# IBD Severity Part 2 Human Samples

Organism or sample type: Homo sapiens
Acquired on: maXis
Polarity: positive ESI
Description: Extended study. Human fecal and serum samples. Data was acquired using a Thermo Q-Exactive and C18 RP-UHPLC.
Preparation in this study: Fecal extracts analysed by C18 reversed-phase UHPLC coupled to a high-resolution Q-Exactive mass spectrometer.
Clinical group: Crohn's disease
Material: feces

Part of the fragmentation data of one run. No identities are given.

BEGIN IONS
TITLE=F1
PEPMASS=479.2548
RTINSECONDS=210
479.249 100
476.236 42
358.156 16
476.739 15
86.097 12
120.080 12
129.100 8
477.238 8
204.136 7
354.078 6
477.747 6
181.099 6
454.222 5
251.104 5
89.055 5
180.101 5
296.148 5
453.234 5
END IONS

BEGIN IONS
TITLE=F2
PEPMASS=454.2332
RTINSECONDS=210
331.117 100
432.717 98
432.220 92
433.216 83
314.138 77
219.086 76
375.203 75
412.181 74
310.126 70
415.702 70
194.119 69
89.060 68
277.086 68
99.043 67
137.099 67
261.130 67
305.151 66
164.068 65
END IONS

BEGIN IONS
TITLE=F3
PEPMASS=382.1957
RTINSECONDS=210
379.680 100
379.180 54
89.058 38
99.045 35
380.185 34
347.169 34
349.183 32
305.153 29
358.172 23
260.125 23
331.172 22
133.086 20
263.125 19
375.196 18
357.674 16
251.078 16
86.095 15
199.097 15
END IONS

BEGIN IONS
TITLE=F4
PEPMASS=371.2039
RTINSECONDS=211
89.060 100
347.169 91
349.184 77
99.044 66
331.170 47
303.143 45
305.159 44
111.043 40
261.133 26
133.086 24
69.032 17
155.073 14
287.145 14
242.031 14
86.096 12
136.108 12
333.160 12
105.069 12
END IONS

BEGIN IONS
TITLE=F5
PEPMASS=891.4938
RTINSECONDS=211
128.076 100
217.135 82
215.140 81
239.150 74
767.422 74
533.179 71
644.019 71
889.365 68
522.208 67
354.179 64
END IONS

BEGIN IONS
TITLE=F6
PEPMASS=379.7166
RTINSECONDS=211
357.164 100
303.141 61
120.079 55
260.111 53
89.060 42
111.043 42
347.166 39
177.112 38
282.123 37
335.154 35
304.135 33
305.152 31
331.172 28
375.200 26
84.083 24
259.115 23
251.082 22
133.087 21
END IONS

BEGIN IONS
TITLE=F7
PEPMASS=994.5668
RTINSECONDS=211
768.377 100
769.380 42
770.383 8
671.317 5
END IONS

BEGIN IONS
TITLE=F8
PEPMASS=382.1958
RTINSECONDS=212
379.685 100
380.183 74
379.177 40
84.082 40
305.155 39
347.170 38
111.042 29
187.156 28
99.047 28
204.080 28
349.179 27
230.098 26
166.085 25
87.040 24
200.100 23
221.105 23
129.056 22
273.148 22
END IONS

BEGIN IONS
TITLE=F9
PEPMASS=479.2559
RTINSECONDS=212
476.238 100
476.737 61
477.233 18
133.086 16
89.061 12
477.744 9
349.182 7
86.096 6
261.128 5
305.157 5
272.174 5
243.120 5
249.120 5
177.114 4
END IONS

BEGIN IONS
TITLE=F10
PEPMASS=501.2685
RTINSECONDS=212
498.250 100
498.751 90
499.254 40
499.220 24
133.084 19
229.159 15
86.096 15
217.104 13
305.147 12
84.083 12
180.105 11
116.067 11
333.164 10
349.183 10
213.168 9
280.044 9
303.108 9
236.093 9
END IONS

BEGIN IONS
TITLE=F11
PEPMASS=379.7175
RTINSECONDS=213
220.133 100
347.162 92
282.054 87
167.073 75
180.106 73
201.073 72
193.046 68
222.118 67
120.081 65
129.100 63
127.042 62
110.069 59
242.026 59
277.095 58
186.090 56
317.190 55
END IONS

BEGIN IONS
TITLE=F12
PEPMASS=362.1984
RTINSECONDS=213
187.142 100
133.086 75
360.190 74
89.058 69
359.686 63
144.078 41
185.068 41
70.065 38
265.103 37
166.085 34
251.077 34
315.161 34
206.121 32
167.090 30
161.095 30
298.113 30
239.150 28
360.678 27
END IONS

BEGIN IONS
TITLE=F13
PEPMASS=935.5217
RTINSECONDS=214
133.086 100
711.926 57
660.342 54
614.215 47
555.302 43
END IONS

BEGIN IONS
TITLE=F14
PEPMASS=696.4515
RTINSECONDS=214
133.084 100
89.060 71
177.112 36
178.113 16
679.413 14
379.187 13
229.157 11
486.242 11
86.096 10
522.236 10
694.305 10
180.103 9
134.085 9
70.064 9
116.069 9
676.377 8
527.224 8
320.171 8
END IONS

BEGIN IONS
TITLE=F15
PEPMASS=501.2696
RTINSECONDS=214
498.252 100
498.754 83
499.255 30
133.085 22
229.156 17
201.126 14
305.158 13
136.075 13
243.120 13
499.759 12
375.203 12
89.058 11
374.200 9
283.179 8
239.152 8
498.200 7
187.111 7
287.139 7
END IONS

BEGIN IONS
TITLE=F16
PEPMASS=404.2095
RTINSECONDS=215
401.694 100
401.192 45
402.198 34
391.194 33
89.059 31
347.168 27
375.201 25
280.144 23
99.044 23
133.085 23
379.180 20
233.075 19
303.139 19
180.099 16
349.183 16
69.032 16
379.678 15
402.703 14
END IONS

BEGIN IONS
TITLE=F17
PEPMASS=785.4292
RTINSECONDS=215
133.086 100
89.062 96
END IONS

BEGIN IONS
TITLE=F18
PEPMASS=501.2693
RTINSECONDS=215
498.250 100
498.751 63
499.254 28
89.060 25
133.086 17
499.755 9
393.206 8
175.095 7
476.237 6
477.227 5
116.069 5
217.103 5
239.149 5
199.095 5
111.045 5
177.111 5
287.152 4
201.122 4
END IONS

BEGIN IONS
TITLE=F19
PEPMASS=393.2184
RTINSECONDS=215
391.198 100
305.159 100
99.045 96
89.059 96
347.168 93
87.045 89
133.085 79
261.133 71
111.044 53
303.143 51
331.176 47
375.197 47
144.079 44
349.179 40
306.163 33
100.052 31
177.111 31
155.072 30
END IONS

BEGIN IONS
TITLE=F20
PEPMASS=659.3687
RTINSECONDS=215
229.154 100
333.144 34
228.099 31
493.289 30
246.111 22
175.070 19
650.351 17
230.159 15
493.789 15
536.801 12
305.149 12
315.129 12
147.075 11
537.309 11
334.152 10
494.289 10
376.220 9
657.352 9
END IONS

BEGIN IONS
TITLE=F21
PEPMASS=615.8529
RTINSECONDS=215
229.156 100
493.793 33
493.284 30
159.078 26
536.809 18
230.163 13
537.301 13
527.808 12
246.106 9
427.745 7
494.291 7
537.817 7
614.336 7
528.308 6
613.289 6
157.098 6
472.296 5
376.231 5
END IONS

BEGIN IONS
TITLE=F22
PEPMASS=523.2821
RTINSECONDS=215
520.266 100
520.766 73
521.266 29
133.084 16
510.286 13
437.242 11
305.155 10
89.059 10
217.107 9
349.185 8
393.214 8
227.179 8
509.275 8
521.767 8
287.147 7
177.116 7
261.128 6
300.193 6
END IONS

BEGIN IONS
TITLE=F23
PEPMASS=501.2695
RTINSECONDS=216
498.250 100
498.750 59
133.085 19
499.253 19
89.059 16
349.182 6
305.157 6
393.207 6
217.109 6
173.078 5
261.134 5
499.757 5
87.044 5
199.098 5
476.235 4
END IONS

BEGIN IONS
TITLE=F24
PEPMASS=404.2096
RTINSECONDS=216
402.200 100
401.703 68
180.102 67
402.246 39
296.173 35
375.200 33
183.077 31
268.034 27
391.198 27
83.049 25
144.076 25
371.179 25
303.165 24
350.185 24
360.157 22
296.144 22
259.137 22
END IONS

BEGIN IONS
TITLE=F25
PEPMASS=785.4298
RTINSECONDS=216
86.096 100
507.089 72
424.125 55
617.177 50
177.111 50
133.083 47
END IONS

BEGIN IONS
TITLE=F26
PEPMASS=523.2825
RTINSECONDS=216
520.764 100
520.268 86
133.085 45
521.267 38
89.059 25
229.156 20
261.131 19
349.180 17
177.112 14
479.188 11
451.173 9
366.210 9
111.045 8
263.141 8
358.667 8
120.081 8
95.048 8
498.219 8
END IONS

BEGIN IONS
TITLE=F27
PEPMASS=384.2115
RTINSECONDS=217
381.696 100
89.059 50
382.188 44
260.125 43
144.079 37
381.192 35
177.112 34
133.087 32
116.069 25
382.688 23
131.072 19
86.096 19
122.064 18
351.147 16
87.042 16
310.234 15
174.068 15
221.142 15
END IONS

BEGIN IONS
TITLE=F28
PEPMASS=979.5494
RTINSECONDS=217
498.257 100
287.152 70
177.113 67
977.259 65
977.330 50
977.474 49
END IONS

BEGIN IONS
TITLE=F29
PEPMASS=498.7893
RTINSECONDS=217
133.086 100
349.184 61
476.237 37
87.045 34
177.112 30
89.059 29
393.210 29
243.122 26
217.104 25
331.179 23
195.121 20
173.077 17
437.234 16
496.244 16
99.043 15
314.099 13
375.210 13
155.070 13
END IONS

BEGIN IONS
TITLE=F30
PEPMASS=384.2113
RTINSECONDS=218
381.696 100
332.128 43
175.077 38
260.124 38
324.144 33
166.092 32
180.101 32
177.111 31
116.074 29
364.193 28
370.147 28
246.107 26
82.067 26
278.076 26
382.190 24
271.091 24
89.058 23
144.068 22
END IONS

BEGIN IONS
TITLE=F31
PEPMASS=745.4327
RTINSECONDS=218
742.389 100
643.997 73
741.388 50
397.206 49
229.157 43
187.106 42
215.138 39
743.366 33
159.093 31
354.181 31
520.264 28
331.139 27
276.149 26
120.088 25
298.134 24
516.313 23
400.125 22
683.224 22
END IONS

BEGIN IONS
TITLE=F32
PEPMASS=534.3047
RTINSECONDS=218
501.258 100
133.086 53
393.210 39
89.059 36
261.134 28
305.154 28
349.185 28
217.101 26
509.243 26
481.255 23
501.764 22
437.232 21
177.111 18
287.151 16
87.044 16
509.745 14
134.089 13
502.262 12
END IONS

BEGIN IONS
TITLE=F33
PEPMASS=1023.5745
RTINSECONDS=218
1019.617 100
1020.275 76
419.217 71
817.383 67
331.177 58
893.864 58
796.630 58
1002.591 58
END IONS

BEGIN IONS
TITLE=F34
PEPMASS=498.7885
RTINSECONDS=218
133.086 100
89.060 63
177.110 20
155.071 19
243.121 13
111.045 13
195.124 12
151.095 11
137.058 10
287.149 9
95.048 9
131.069 9
175.100 9
87.045 9
217.108 9
375.201 9
349.184 8
239.149 8
END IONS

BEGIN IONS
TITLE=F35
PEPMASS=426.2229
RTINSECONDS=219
423.709 100
423.209 85
424.210 60
89.059 41
391.190 31
304.141 28
375.196 25
401.191 20
133.087 18
298.131 17
72.082 16
136.072 15
393.202 14
99.043 14
69.034 13
111.044 13
183.114 13
216.085 13
END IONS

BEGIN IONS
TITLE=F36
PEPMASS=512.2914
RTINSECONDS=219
133.086 100
89.060 96
349.181 68
393.209 52
261.130 51
437.235 38
305.159 37
217.103 37
177.111 31
173.079 23
243.119 22
262.132 17
199.096 16
287.149 16
350.188 15
195.121 15
389.174 14
137.059 13
END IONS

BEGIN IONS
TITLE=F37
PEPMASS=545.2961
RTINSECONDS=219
542.277 100
542.780 56
543.279 32
89.059 28
399.189 26
133.086 26
543.779 15
437.233 9
229.159 8
243.123 8
87.044 8
177.115 7
349.183 7
111.043 7
275.114 6
400.196 6
245.191 6
305.160 5
END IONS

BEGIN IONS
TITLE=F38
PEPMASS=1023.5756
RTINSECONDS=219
902.109 100
388.165 82
843.195 82
133.084 81
595.269 69
911.151 69
985.602 69
END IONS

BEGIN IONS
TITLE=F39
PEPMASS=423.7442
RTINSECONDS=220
144.078 100
166.087 100
89.060 92
124.075 89
230.126 88
177.114 77
180.103 76
187.084 57
110.070 55
133.086 55
303.149 55
393.209 54
124.929 53
136.078 51
240.103 49
134.085 48
120.080 46
305.168 46
END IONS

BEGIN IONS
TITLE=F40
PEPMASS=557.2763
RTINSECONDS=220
523.272 100
531.252 35
523.771 32
524.278 23
531.757 21
261.132 15
133.085 15
305.156 11
349.182 10
532.259 8
89.059 7
217.108 7
177.113 5
287.144 5
111.046 4
END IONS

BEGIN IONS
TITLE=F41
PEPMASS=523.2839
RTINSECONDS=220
520.264 100
133.085 70
89.060 65
520.767 63
227.175 39
199.182 29
295.166 28
521.265 25
86.096 23
199.095 16
155.070 14
177.112 12
243.123 11
340.260 10
521.771 9
393.210 8
87.101 7
261.129 7
END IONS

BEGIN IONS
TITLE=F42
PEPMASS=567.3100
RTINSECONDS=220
564.290 100
564.795 55
565.294 32
89.059 13
133.085 12
393.211 10
261.134 9
565.789 7
438.237 6
349.185 6
177.114 5
199.096 4
END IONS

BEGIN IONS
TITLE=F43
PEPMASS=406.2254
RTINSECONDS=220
404.204 100
403.707 90
133.085 56
251.080 39
177.112 38
404.702 30
403.208 29
144.076 25
137.061 24
233.064 24
279.132 22
81.036 22
89.061 20
129.100 19
317.105 19
381.698 18
269.107 18
143.100 17
END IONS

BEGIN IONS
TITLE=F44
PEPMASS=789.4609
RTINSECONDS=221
785.410 100
786.416 53
86.096 27
506.254 25
644.009 23
787.411 22
668.325 18
603.342 17
777.092 17
625.203 16
401.214 15
737.214 15
389.146 14
768.302 14
END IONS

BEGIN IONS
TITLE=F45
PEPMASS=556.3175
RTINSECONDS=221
523.276 100
133.086 79
89.059 48
393.208 44
531.758 37
217.104 36
177.113 36
437.240 36
305.157 34
349.182 32
523.775 32
261.131 27
531.256 25
243.121 16
524.275 15
199.095 15
554.280 13
287.148 12
END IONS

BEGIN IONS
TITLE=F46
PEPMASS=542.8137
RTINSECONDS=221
133.085 100
89.059 96
177.111 39
261.132 34
393.211 27
305.158 21
217.103 18
173.078 17
349.183 17
137.059 16
437.233 16
155.070 16
199.097 15
283.176 13
243.124 12
350.185 11
331.175 11
87.044 11
END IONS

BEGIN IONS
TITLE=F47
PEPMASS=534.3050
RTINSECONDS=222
133.086 100
89.060 99
437.234 54
349.184 47
261.132 45
393.211 44
217.105 37
305.157 36
199.096 29
155.071 25
243.123 22
177.113 22
173.078 18
331.176 17
477.227 12
481.267 11
371.166 10
306.165 10
END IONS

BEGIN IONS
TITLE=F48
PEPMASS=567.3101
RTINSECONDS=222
564.292 100
564.792 60
133.085 34
565.292 27
89.059 11
565.789 11
261.129 10
177.113 8
546.277 8
305.161 7
393.218 7
287.149 7
131.071 6
349.188 5
553.269 5
327.208 4
120.078 4
217.102 4
END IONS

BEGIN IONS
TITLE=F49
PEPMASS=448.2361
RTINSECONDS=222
445.218 100
445.722 61
89.060 44
347.170 24
446.308 24
393.212 23
446.226 22
391.187 19
245.185 19
69.034 18
217.138 16
316.163 16
435.216 16
126.054 15
133.087 15
86.098 15
303.140 15
261.126 14
END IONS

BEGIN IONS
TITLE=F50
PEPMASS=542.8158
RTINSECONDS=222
133.086 100
89.060 74
393.210 43
177.112 42
261.131 35
217.105 31
305.160 27
349.184 26
437.232 25
481.264 24
243.124 22
87.044 22
534.293 21
534.796 16
287.150 15
113.059 15
331.177 14
195.121 12
END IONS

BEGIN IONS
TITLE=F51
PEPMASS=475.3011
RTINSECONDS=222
229.155 100
120.081 52
70.065 27
219.151 16
230.159 12
72.080 5
290.103 4
END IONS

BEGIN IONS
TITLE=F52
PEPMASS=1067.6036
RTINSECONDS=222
177.113 100
388.177 82
870.402 81
743.823 66
83.052 63
285.214 63
END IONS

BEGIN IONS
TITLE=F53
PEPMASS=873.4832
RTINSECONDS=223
215.138 100
265.121 57
871.425 55
584.152 53
532.271 50
748.281 49
722.427 47
855.512 47
869.532 47
147.076 46
659.032 44
END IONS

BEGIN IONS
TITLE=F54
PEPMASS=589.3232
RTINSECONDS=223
586.303 100
586.805 61
587.304 29
133.085 15
393.209 10
89.059 9
349.182 9
261.128 6
587.805 6
305.156 6
177.112 5
END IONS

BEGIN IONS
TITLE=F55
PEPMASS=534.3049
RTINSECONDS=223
133.086 100
89.059 86
437.233 61
393.209 45
349.182 43
261.130 36
305.157 34
199.095 23
481.259 22
217.104 19
177.111 14
262.136 13
438.245 13
394.217 12
111.044 12
243.123 12
87.044 12
134.091 11
END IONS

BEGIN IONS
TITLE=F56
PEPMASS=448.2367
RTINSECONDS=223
445.222 100
445.719 64
124.075 43
166.085 24
86.097 23
87.044 22
116.072 21
302.162 21
308.107 21
405.189 20
90.062 20
129.053 19
245.189 19
347.163 19
301.148 18
303.142 17
435.217 17
323.155 15
END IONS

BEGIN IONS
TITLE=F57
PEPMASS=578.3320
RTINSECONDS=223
545.285 100
133.086 78
89.060 48
393.209 42
553.270 38
545.787 32
261.132 30
437.233 28
305.157 25
349.183 23
177.112 23
553.775 22
217.104 19
546.285 17
375.202 12
481.258 11
287.149 11
239.147 10
END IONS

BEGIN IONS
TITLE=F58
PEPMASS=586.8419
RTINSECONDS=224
133.087 100
89.059 58
393.210 52
177.113 52
261.132 46
437.235 46
578.318 43
349.186 37
305.156 34
199.100 22
481.263 22
87.045 20
131.070 19
287.149 19
578.821 19
217.107 17
521.256 16
166.092 15
END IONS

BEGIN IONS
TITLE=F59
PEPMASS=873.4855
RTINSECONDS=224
355.159 100
285.111 56
486.210 55
854.456 55
152.063 54
532.167 54
END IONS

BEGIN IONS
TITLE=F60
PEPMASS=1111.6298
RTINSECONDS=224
1106.679 100
1090.623 98
1108.648 95
676.430 92
840.413 92
END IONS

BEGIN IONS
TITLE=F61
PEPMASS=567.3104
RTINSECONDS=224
564.290 100
564.792 56
133.085 24
565.292 23
89.059 13
565.796 7
393.209 6
177.113 6
261.132 6
305.158 6
349.184 6
243.123 4
437.236 4
END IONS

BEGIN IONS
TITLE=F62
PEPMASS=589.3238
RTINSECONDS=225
586.303 100
586.806 57
133.086 37
587.308 28
89.059 22
177.113 13
305.156 11
393.207 10
261.128 10
437.236 8
327.203 7
283.172 7
481.260 6
578.321 6
155.071 6
331.178 5
349.181 5
243.120 5
END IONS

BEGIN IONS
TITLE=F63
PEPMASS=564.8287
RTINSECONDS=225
133.086 100
89.059 88
177.112 41
437.237 39
261.131 29
393.213 29
217.104 26
349.185 24
305.161 23
199.096 22
87.044 18
155.069 18
111.044 16
287.148 15
243.123 14
481.264 12
375.204 11
131.071 11
END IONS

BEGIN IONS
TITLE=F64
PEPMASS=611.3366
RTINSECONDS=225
608.317 100
608.818 65
609.317 26
133.086 13
89.060 9
609.816 8
305.155 8
393.212 8
349.183 7
177.111 6
481.260 6
437.235 5
609.384 4
600.324 4
217.107 4
END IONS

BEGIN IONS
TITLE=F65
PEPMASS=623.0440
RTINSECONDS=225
540.005 100
477.988 29
589.313 27
558.018 23
589.815 21
475.994 17
393.973 14
541.005 14
455.985 13
331.951 8
413.976 8
415.972 8
597.296 8
590.312 7
457.983 5
233.073 5
END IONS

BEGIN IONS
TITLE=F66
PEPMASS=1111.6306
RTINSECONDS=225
1090.626 100
375.203 86
765.251 81
1061.232 77
244.977 76
972.813 74
811.009 73
1109.516 73
END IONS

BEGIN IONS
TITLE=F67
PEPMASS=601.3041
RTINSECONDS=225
567.299 100
567.800 72
575.281 53
89.059 35
575.783 35
133.086 33
568.303 30
349.183 27
261.131 18
437.237 16
305.159 16
393.208 15
177.111 13
576.281 9
331.177 6
87.044 6
287.148 6
553.261 5
END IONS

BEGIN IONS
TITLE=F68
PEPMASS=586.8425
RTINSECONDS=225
133.086 100
177.112 66
89.059 59
243.122 21
349.184 19
283.175 17
217.105 17
287.147 17
578.321 17
393.211 16
305.157 16
195.123 16
578.822 16
331.173 15
221.138 15
261.130 13
239.149 13
419.229 13
END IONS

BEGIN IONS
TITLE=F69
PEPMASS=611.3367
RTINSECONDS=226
608.316 100
608.819 59
609.318 24
133.086 16
89.059 15
609.817 11
261.132 9
305.154 8
349.185 8
437.237 7
393.212 6
600.332 6
600.835 4
177.114 4
243.122 4
END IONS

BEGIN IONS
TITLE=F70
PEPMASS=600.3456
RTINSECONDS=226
567.298 100
575.283 84
567.801 59
89.060 59
133.086 56
437.235 41
261.131 36
393.211 35
575.782 34
177.112 33
305.157 32
481.262 31
349.181 31
568.302 28
243.122 21
287.151 20
217.104 19
173.079 17
END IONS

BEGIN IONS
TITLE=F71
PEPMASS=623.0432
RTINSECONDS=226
589.311 100
540.006 81
589.814 71
477.989 31
558.017 24
597.295 22
590.315 20
597.794 16
455.989 16
475.996 12
541.010 12
393.968 9
413.974 8
331.952 7
415.971 7
251.080 6
598.296 6
590.814 6
END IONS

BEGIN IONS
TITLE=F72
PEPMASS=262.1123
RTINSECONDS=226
91.054 100
172.075 70
216.104 40
156.081 30
173.084 29
138.055 27
117.070 25
103.054 21
154.067 16
130.066 16
128.062 14
131.071 12
115.054 12
198.091 12
155.072 11
180.079 10
157.085 10
170.094 10
END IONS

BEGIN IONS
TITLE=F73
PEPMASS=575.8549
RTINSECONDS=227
133.086 100
89.060 85
393.210 44
177.112 40
305.157 40
217.105 36
261.130 34
349.184 31
437.236 30
111.044 18
243.125 18
173.078 17
481.264 16
287.149 14
87.043 14
525.286 13
155.070 12
419.229 12
END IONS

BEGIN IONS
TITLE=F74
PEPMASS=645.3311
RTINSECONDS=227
611.326 100
611.828 70
619.305 61
619.807 35
612.327 22
620.315 13
622.312 9
612.830 8
643.331 6
620.808 6
628.345 5
598.300 5
643.265 5
399.194 4
END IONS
